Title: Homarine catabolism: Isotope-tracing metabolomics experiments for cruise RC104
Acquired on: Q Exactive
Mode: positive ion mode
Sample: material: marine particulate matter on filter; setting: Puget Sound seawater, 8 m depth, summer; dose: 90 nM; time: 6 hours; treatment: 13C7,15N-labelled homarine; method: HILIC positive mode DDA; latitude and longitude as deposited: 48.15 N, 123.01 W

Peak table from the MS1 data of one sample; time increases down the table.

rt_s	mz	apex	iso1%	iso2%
144	318.1544	2.0e4	-	-
144	332.1701	1.8e4	-	-
144	384.1859	1.8e4	-	-
144	357.2380	1.8e4	-	-
144	212.1280	1.8e4	-	-
144	60.0451	1.7e4	-	-
144	316.1752	1.7e4	-	-
144	304.1387	1.7e4	-	-
144	242.1132	1.7e4	-	-
144	189.0425	1.7e4	-	-
144	268.8740	1.7e4	-	-
144	149.0960	1.7e4	-	-
144	218.1386	1.7e4	-	-
144	400.1811	1.6e4	-	-
144	149.0709	1.6e4	-	-
144	87.0446	1.6e4	-	-
144	167.0814	1.6e4	-	-
144	121.1013	1.2e4	-	-
145	145.0162	5.6e4	-	-
145	256.1655	4.4e4	-	-
145	272.1700	4.0e4	-	-
145	156.1019	3.9e4	-	-
145	172.0967	3.8e4	-	-
145	127.0755	3.8e4	-	-
145	152.0705	3.7e4	-	-
145	60.0645	3.7e4	-	-
145	290.2070	3.5e4	-	-
145	113.0599	3.4e4	-	-
145	286.1492	3.2e4	-	-
145	144.1019	3.1e4	-	-
145	203.1389	3.1e4	-	-
145	250.1284	3.0e4	-	-
145	142.0862	3.0e4	-	-
145	200.1281	3.0e4	-	-
145	218.1022	2.9e4	-	-
145	114.0552	2.7e4	-	-
145	154.0862	2.7e4	-	-
145	305.1229	2.4e4	-	-
145	295.1649	2.4e4	-	-
145	216.1229	2.3e4	-	-
145	274.1283	2.2e4	-	-
145	198.1124	2.2e4	-	-
145	201.0757	2.1e4	-	-
145	160.0968	2.1e4	-	-
145	268.1388	2.0e4	-	-
145	139.0753	1.9e4	-	-
145	228.1229	1.9e4	-	-
145	105.0702	1.8e4	-	-
145	258.1334	1.8e4	-	-
145	152.1069	1.8e4	-	-
145	140.0705	1.7e4	-	-
145	126.0914	1.7e4	-	-
145	127.0867	1.7e4	-	-
145	315.1659	1.6e4	-	-
145	185.0807	1.4e4	-	-
145	215.0887	1.4e4	-	-
145	158.1539	1.3e4	-	-
145	469.3380	1.1e4	-	-
146	188.9657	4.0e4	-	-
146	180.0443	2.4e4	-	-
146	126.0550	2.2e4	-	-
146	356.2539	2.2e4	-	-
146	147.0133	2.1e4	-	-
146	142.0975	2.0e4	-	-
146	182.1175	1.9e4	-	-
146	228.2321	1.6e4	-	-
148	62.9825	4.2e4	-	-
148	165.0677	4.0e4	-	-
148	60.0581	1.3e4	-	-
149	155.0814	5.4e4	-	-
149	315.3003	1.7e4	-	-
149	328.1599	8.5e3	-	-
150	166.0461	2.3e4	-	-
150	156.9906	2.0e4	-	-
150	408.2223	1.1e4	-	-
150	153.0505	1.1e4	-	-
150	191.1107	1.1e4	-	-
150	94.5472	1.1e4	-	-
150	245.1494	1.1e4	-	-
150	396.3945	1.0e4	-	-
150	112.0507	1.0e4	-	-
150	212.0327	9.0e3	-	-
150	183.1128	8.9e3	-	-
150	156.1131	8.4e3	-	-
152	122.5472	1.7e4	-	-
152	102.0342	1.4e4	-	-
152	129.0659	6.6e3	-	-
153	120.9724	2.0e4	-	-
155	258.1811	1.7e4	-	-
155	275.0908	1.0e4	-	-
155	148.0392	8.0e3	-	-
155	168.0254	6.7e3	-	-
156	124.0412	3.8e4	-	-
156	122.0064	2.9e4	-	-
156	143.0484	1.3e4	-	-
156	270.1545	1.0e4	-	-
157	139.0865	4.2e4	-	-
157	186.9439	2.0e4	-	-
157	82.0144	7.9e3	-	-
159	175.0964	3.5e4	-	-
159	149.0134	1.5e4	-	-
160	225.1596	2.8e4	-	-
160	84.0579	2.5e4	-	-
160	226.0709	2.2e4	-	-
160	132.0557	7.9e3	-	-
160	231.9290	7.9e3	-	-
160	282.1823	7.2e3	-	-
160	232.9630	7.0e3	-	-
162	215.0890	1.1e4	-	-
162	99.1002	7.9e3	-	-
162	234.9176	7.3e3	-	-
163	124.0966	1.8e4	-	-
163	88.1126	6.9e3	-	-
164	89.0714	2.6e4	-	-
164	293.1422	7.0e3	-	-
164	130.9665	7.0e3	-	-
164	207.0590	6.8e3	-	-
164	179.0637	6.5e3	-	-
166	185.1284	9.1e3	-	-
166	143.1542	6.9e3	-	-
167	151.0116	7.5e3	-	-
168	210.1335	2.6e4	-	-
170	228.1441	1.8e4	-	-
170	83.0497	8.7e3	-	-
170	230.1386	7.7e3	-	-
173	96.0641	6.6e3	-	-
174	124.0969	2.2e4	-	-
176	131.0897	1.1e4	-	-
176	214.1549	7.7e3	-	-
178	141.0658	2.4e4	-	-
179	166.0975	2.9e4	-	-
179	236.0731	9.6e3	-	-
179	213.0941	7.1e3	-	-
180	112.0760	2.3e4	-	-
181	148.0967	2.2e4	-	-
181	354.1756	7.0e3	-	-
183	131.0815	6.6e3	-	-
184	292.1388	4.5e4	-	-
187	199.1077	7.2e3	-	-
187	306.1809	6.7e3	-	-
187	167.1542	6.5e3	-	-
189	69.0454	3.9e4	-	-
189	168.0767	1.2e4	-	-
189	211.9963	7.1e3	-	-
190	264.1076	2.9e4	-	-
190	170.9698	2.9e4	-	-
192	237.1233	8.8e3	-	-
192	255.9473	7.5e3	-	-
192	261.1433	6.8e3	-	-
192	227.1541	6.6e3	-	-
193	194.0458	1.1e4	-	-
193	84.0813	6.6e3	-	-
196	158.0811	2.2e4	-	-
198	268.1470	1.0e4	-	-
199	125.0904	7.0e3	-	-
201	229.1910	6.7e3	-	-
203	203.1390	1.6e4	-	-
203	278.2026	8.2e3	-	-
203	332.0714	6.8e3	-	-
205	159.0303	6.9e3	-	-
206	287.0135	8.0e3	-	-
206	166.1073	7.8e3	-	-
206	334.0692	7.4e3	-	-
208	242.2225	2.3e4	-	-
208	126.0550	8.8e3	-	-
208	289.0115	7.5e3	-	-
209	134.0812	1.9e4	-	-
211	174.1067	7.7e3	-	-
211	213.0940	6.7e3	-	-
214	328.1598	8.3e3	-	-
214	235.1287	7.3e3	-	-
215	192.1229	2.2e4	-	-
215	139.0726	1.3e4	-	-
215	179.9701	1.3e4	-	-
215	215.0891	1.1e4	-	-
215	342.1755	9.8e3	-	-
215	219.1226	7.8e3	-	-
217	155.0338	3.1e4	-	-
223	113.0712	1.6e4	-	-
224	192.0421	8.6e3	-	-
224	170.0923	7.5e3	-	-
224	148.0966	6.9e3	-	-
226	233.1494	6.8e3	-	-
229	117.0660	1.5e4	-	-
229	227.1388	7.6e3	-	-
230	257.0629	1.0e4	-	-
232	270.1545	1.4e4	-	-
232	152.1166	8.3e3	-	-
232	182.9698	7.5e3	-	-
232	132.0556	7.0e3	-	-
232	234.1890	6.5e3	-	-
233	318.1118	6.9e3	-	-
235	142.1226	3.4e4	-	-
235	279.0448	2.6e4	-	-
235	124.1122	1.8e4	-	-
235	229.1182	1.1e4	-	-
235	153.0909	9.6e3	-	-
235	280.1388	8.6e3	-	-
235	336.1649	7.3e3	-	-
235	72.0450	7.1e3	-	-
